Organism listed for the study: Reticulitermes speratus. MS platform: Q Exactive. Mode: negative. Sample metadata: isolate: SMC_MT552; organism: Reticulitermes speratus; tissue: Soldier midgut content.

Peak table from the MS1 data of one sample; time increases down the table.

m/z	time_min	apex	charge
313.238	16.11	1.6e4	-
302.943	16.11	1.6e4	-
378.845	16.11	1.6e4	-
297.827	16.11	1.3e4	-
523.775	16.15	1.9e4	-
476.830	16.15	1.6e4	-
434.893	16.15	1.4e4	-
292.958	16.15	1.3e4	-
410.812	16.15	1.3e4	-
298.247	16.18	1.4e4	-
342.897	16.18	1.3e4	-
440.792	16.20	1.8e4	-
409.956	16.20	1.6e4	-
311.852	16.20	1.5e4	-
306.909	16.20	1.5e4	-
377.937	16.20	1.4e4	-
342.007	16.20	1.3e4	-
458.861	16.24	2.5e4	-
660.709	16.24	2.1e4	-
496.156	16.24	1.4e4	-
521.845	16.24	1.3e4	-
586.819	16.26	1.4e4	-
241.946	16.26	1.3e4	-
434.872	16.29	1.7e4	-
414.877	16.29	1.6e4	-
472.905	16.29	1.5e4	-
468.817	16.29	1.4e4	-
475.811	16.29	1.3e4	-
703.262	16.32	1.9e4	-
425.863	16.32	1.7e4	-
520.777	16.32	1.7e4	-
410.935	16.32	1.7e4	-
480.990	16.34	1.7e4	-
420.892	16.34	1.4e4	-
489.283	16.34	1.3e4	-
439.815	16.36	2.0e4	-
271.228	16.39	1.6e4	-
393.831	16.39	1.4e4	-
523.849	16.42	1.4e4	-
412.852	16.44	2.0e4	-
